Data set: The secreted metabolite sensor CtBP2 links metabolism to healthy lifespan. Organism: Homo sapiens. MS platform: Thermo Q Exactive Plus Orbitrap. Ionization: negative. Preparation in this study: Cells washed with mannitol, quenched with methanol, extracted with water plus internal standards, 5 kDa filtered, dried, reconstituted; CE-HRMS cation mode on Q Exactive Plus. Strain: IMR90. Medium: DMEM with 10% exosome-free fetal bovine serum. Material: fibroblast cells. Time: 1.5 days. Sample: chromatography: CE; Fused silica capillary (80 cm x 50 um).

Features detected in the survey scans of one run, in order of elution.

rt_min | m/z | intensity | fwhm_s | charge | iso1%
4.88 | 221.030 | 1.9e5 | 6 | - | -
4.88 | 89.024 | 1.8e5 | 4 | - | -
4.88 | 337.077 | 1.7e5 | 4 | - | -
4.88 | 319.067 | 1.7e5 | 3 | - | -
4.88 | 235.046 | 1.6e5 | 5 | - | -
4.88 | 323.098 | 1.6e5 | 4 | - | -
4.88 | 335.062 | 1.5e5 | 4 | - | -
4.88 | 97.029 | 1.5e5 | 4 | - | -
4.88 | 189.040 | 1.5e5 | 4 | - | -
4.88 | 217.035 | 1.5e5 | 4 | - | -
4.88 | 99.045 | 1.4e5 | 2 | - | -
4.88 | 73.029 | 1.4e5 | 5 | - | -
4.88 | 219.051 | 1.4e5 | 5 | - | -
4.88 | 305.088 | 1.3e5 | 3 | - | -
4.88 | 289.056 | 1.3e5 | 3 | - | -
4.88 | 247.046 | 1.3e5 | 4 | - | -
4.88 | 173.045 | 1.3e5 | 3 | - | -
4.88 | 265.056 | 1.2e5 | 8 | - | -
4.88 | 155.035 | 1.2e5 | 4 | - | -
4.88 | 119.035 | 1.2e5 | 4 | - | -
4.88 | 231.051 | 1.2e5 | 4 | - | -
4.88 | 307.067 | 1.2e5 | 4 | - | -
4.88 | 303.072 | 1.2e5 | 2 | - | -
4.88 | 249.061 | 1.1e5 | 5 | - | -
4.88 | 233.067 | 1.1e5 | 3 | - | -
4.88 | 215.056 | 1.1e5 | 3 | - | -
4.88 | 191.056 | 1.1e5 | 4 | - | -
4.88 | 277.056 | 1.0e5 | 4 | - | -
4.88 | 83.014 | 1.0e5 | 3 | - | -
4.88 | 321.046 | 1.0e5 | 5 | - | -
4.88 | 259.046 | 9.9e4 | 3 | - | -
4.88 | 291.072 | 9.8e4 | 4 | - | -
4.88 | 261.061 | 9.5e4 | 4 | - | -
4.88 | 132.030 | 9.5e4 | 4 | - | -
4.88 | 275.077 | 9.4e4 | 3 | - | -
4.88 | 349.077 | 9.1e4 | 2 | - | -
4.88 | 323.062 | 8.9e4 | 5 | - | -
4.88 | 317.051 | 8.7e4 | 4 | - | -
4.88 | 139.040 | 8.3e4 | 4 | - | -
4.88 | 273.062 | 8.3e4 | 3 | - | -
4.88 | 279.072 | 8.3e4 | 4 | - | -
4.88 | 111.045 | 8.2e4 | 4 | - | -
4.88 | 185.045 | 8.1e4 | 4 | - | -
4.88 | 309.083 | 8.0e4 | 4 | - | -
4.88 | 190.036 | 8.0e4 | 4 | - | -
4.88 | 301.056 | 8.0e4 | 4 | - | -
4.88 | 203.056 | 7.9e4 | 4 | - | -
4.88 | 157.050 | 7.6e4 | 3 | - | -
4.88 | 243.051 | 7.6e4 | 2 | - | -
4.88 | 213.040 | 7.6e4 | 4 | - | -
4.88 | 156.030 | 7.5e4 | 6 | - | -
4.88 | 307.103 | 7.5e4 | 4 | - | -
4.88 | 251.077 | 7.4e4 | 7 | - | -
4.88 | 271.046 | 7.3e4 | 3 | - | -
4.88 | 174.041 | 7.3e4 | 4 | - | -
4.88 | 287.077 | 7.3e4 | 3 | - | -
4.88 | 289.093 | 7.0e4 | 3 | - | -
4.88 | 367.088 | 6.8e4 | 4 | - | -
4.88 | 285.061 | 6.8e4 | 3 | - | -
4.88 | 287.041 | 6.7e4 | 4 | - | -
4.88 | 257.067 | 6.6e4 | 3 | - | -
4.88 | 187.061 | 6.5e4 | 2 | - | -
4.88 | 377.072 | 6.5e4 | 3 | - | -
4.88 | 116.035 | 6.4e4 | 3 | - | -
4.88 | 363.093 | 6.2e4 | 3 | - | -
4.88 | 245.067 | 6.2e4 | 3 | - | -
4.88 | 333.083 | 6.2e4 | 2 | - | -
4.88 | 268.067 | 6.1e4 | 3 | - | -
4.88 | 202.036 | 6.0e4 | 5 | - | -
4.88 | 347.062 | 5.9e4 | 4 | - | -
4.88 | 197.045 | 5.9e4 | 4 | - | -
4.88 | 208.046 | 5.8e4 | 3 | - | -
4.88 | 151.040 | 5.7e4 | 5 | - | -
4.88 | 293.088 | 5.7e4 | 4 | - | -
4.88 | 220.046 | 5.7e4 | 4 | - | -
4.88 | 409.098 | 5.7e4 | 5 | - | -
4.88 | 263.077 | 5.7e4 | 3 | - | -
4.88 | 217.072 | 5.7e4 | 4 | - | -
4.88 | 395.083 | 5.5e4 | 5 | - | -
4.88 | 379.088 | 5.5e4 | 4 | - | -
4.88 | 192.051 | 5.4e4 | 4 | - | -
4.88 | 204.051 | 5.4e4 | 4 | - | -
4.88 | 383.083 | 5.2e4 | 5 | - | -
4.88 | 331.067 | 5.0e4 | 3 | - | -
4.88 | 123.045 | 5.0e4 | 7 | - | -
4.88 | 407.083 | 4.7e4 | 4 | - | -
4.88 | 250.057 | 4.6e4 | 4 | - | -
4.88 | 199.061 | 4.6e4 | 3 | - | -
4.88 | 375.093 | 4.5e4 | 3 | - | -
4.88 | 435.078 | 4.4e4 | 4 | - | -
4.88 | 216.051 | 4.4e4 | 3 | - | -
4.88 | 290.052 | 4.4e4 | 3 | - | -
4.88 | 262.057 | 4.3e4 | 5 | - | -
4.88 | 153.056 | 4.3e4 | 5 | - | -
4.88 | 481.119 | 4.2e4 | 3 | - | -
4.88 | 389.072 | 4.2e4 | 5 | - | -
4.88 | 227.056 | 4.1e4 | 5 | - | -
4.88 | 230.030 | 4.1e4 | 4 | - | -
4.88 | 264.036 | 4.1e4 | 6 | - | -
4.88 | 429.125 | 4.0e4 | 7 | - | -
4.88 | 361.077 | 3.9e4 | 3 | - | -
4.88 | 222.025 | 3.8e4 | 4 | - | -
4.88 | 497.114 | 3.8e4 | 4 | - | -
4.88 | 359.062 | 3.7e4 | 2 | - | -
4.88 | 168.030 | 3.7e4 | 4 | - | -
4.88 | 184.025 | 3.7e4 | 5 | - | -
4.88 | 186.041 | 3.7e4 | 3 | - | -
4.88 | 419.083 | 3.7e4 | 4 | - | -
4.88 | 236.041 | 3.7e4 | 5 | - | -
4.88 | 205.072 | 3.7e4 | 3 | - | -
4.88 | 266.052 | 3.5e4 | 5 | - | -
4.88 | 247.082 | 3.5e4 | 5 | - | -
4.88 | 397.062 | 3.4e4 | 6 | - | -
4.88 | 110.025 | 3.4e4 | 4 | - | -
4.88 | 467.104 | 3.4e4 | 5 | - | -
4.88 | 437.093 | 3.3e4 | 4 | - | -
4.88 | 209.045 | 3.1e4 | 3 | - | -
4.88 | 308.062 | 3.0e4 | 3 | - | -
4.88 | 451.073 | 3.0e4 | 3 | - | -
4.88 | 258.025 | 3.0e4 | 4 | - | -
4.88 | 280.067 | 2.9e4 | 5 | - | -
4.88 | 211.061 | 2.8e4 | 3 | - | -
4.88 | 423.078 | 2.8e4 | 5 | - | -
4.88 | 294.047 | 2.6e4 | 3 | - | -
4.88 | 338.073 | 2.4e4 | 3 | - | -
4.88 | 316.067 | 2.4e4 | 3 | - | -
4.88 | 395.119 | 2.4e4 | 5 | - | -
4.89 | 103.040 | 3.4e4 | 5 | - | -
4.89 | 322.078 | 2.5e4 | 4 | - | -
4.90 | 381.031 | 3.6e4 | 6 | - | -
4.91 | 157.014 | 2.9e5 | 4 | - | -
4.91 | 141.019 | 2.7e5 | 4 | - | -
4.91 | 142.998 | 2.6e5 | 2 | - | -
4.91 | 127.004 | 2.4e5 | 2 | - | -
4.91 | 158.993 | 2.3e5 | 3 | - | -
4.91 | 154.999 | 2.3e5 | 2 | - | -
4.91 | 165.040 | 2.1e5 | 3 | - | -
4.91 | 111.009 | 2.0e5 | 2 | - | -
4.91 | 189.004 | 2.0e5 | 3 | - | -
4.91 | 125.024 | 2.0e5 | 4 | - | -
4.91 | 219.014 | 1.9e5 | 6 | - | -
4.91 | 185.009 | 1.9e5 | 2 | - | -
4.91 | 169.014 | 1.9e5 | 2 | - | -
4.91 | 118.015 | 1.8e5 | 2 | - | -
4.91 | 253.056 | 1.7e5 | 7 | - | -
4.91 | 115.999 | 1.7e5 | 4 | - | -
4.91 | 153.019 | 1.6e5 | 2 | - | -
4.91 | 201.004 | 1.5e5 | 3 | - | -
4.91 | 251.041 | 1.5e5 | 5 | - | -
4.91 | 170.993 | 1.5e5 | 2 | - | -
4.91 | 215.020 | 1.5e5 | 2 | - | -
4.91 | 139.004 | 1.4e5 | 2 | - | -
4.91 | 231.014 | 1.4e5 | 2 | - | -
4.91 | 146.009 | 1.4e5 | 3 | - | -
4.91 | 100.988 | 1.2e5 | 4 | - | -
4.91 | 279.036 | 1.2e5 | 6 | - | -
4.91 | 199.025 | 1.2e5 | 4 | - | -
4.91 | 186.988 | 1.2e5 | 4 | - | -
4.91 | 281.051 | 1.2e5 | 5 | - | -
4.91 | 183.030 | 1.1e5 | 2 | - | -
4.91 | 247.009 | 1.1e5 | 3 | - | -
4.91 | 204.999 | 1.1e5 | 8 | - | -
4.91 | 148.025 | 1.1e5 | 2 | - | -
4.91 | 353.072 | 1.1e5 | 8 | - | -
4.91 | 295.067 | 1.0e5 | 4 | - | -
4.91 | 128.983 | 1.0e5 | 3 | - | -
4.91 | 235.009 | 1.0e5 | 5 | - | -
4.91 | 237.025 | 9.9e4 | 4 | - | -
4.91 | 167.035 | 9.8e4 | 4 | - | -
4.91 | 227.020 | 9.7e4 | 2 | - | -
4.91 | 216.999 | 9.5e4 | 3 | - | -
4.91 | 109.029 | 9.3e4 | 4 | - | -
4.91 | 149.045 | 9.0e4 | 5 | - | -
4.91 | 197.009 | 8.9e4 | 3 | - | -
4.91 | 137.024 | 8.7e4 | 4 | - | -
4.91 | 263.004 | 8.7e4 | 2 | - | -
4.91 | 158.009 | 8.6e4 | 4 | - | -
4.91 | 311.062 | 8.6e4 | 5 | - | -
4.91 | 243.014 | 8.5e4 | 4 | - | -
4.91 | 273.025 | 8.4e4 | 2 | - | -
4.91 | 112.988 | 8.1e4 | 3 | - | -
4.91 | 265.020 | 8.1e4 | 7 | - | -
4.91 | 269.051 | 8.1e4 | 5 | - | -
4.91 | 275.004 | 7.4e4 | 3 | - | -
4.91 | 232.994 | 7.3e4 | 5 | - | -
4.91 | 195.030 | 7.2e4 | 4 | - | -
4.91 | 181.014 | 7.1e4 | 4 | - | -
4.91 | 267.036 | 7.1e4 | 7 | - | -
4.91 | 259.009 | 7.1e4 | 4 | - | -
4.91 | 123.009 | 6.9e4 | 3 | - | -
4.91 | 335.025 | 6.7e4 | 6 | - | -
4.91 | 174.988 | 6.6e4 | 2 | - | -
4.91 | 278.999 | 6.3e4 | 4 | - | -
4.91 | 305.015 | 6.3e4 | 5 | - | -
4.91 | 297.046 | 6.0e4 | 5 | - | -
4.91 | 211.025 | 5.9e4 | 4 | - | -
4.91 | 290.999 | 5.8e4 | 6 | - | -
4.91 | 321.010 | 5.5e4 | 4 | - | -
4.91 | 165.019 | 5.4e4 | 3 | - | -
4.91 | 309.010 | 5.1e4 | 4 | - | -
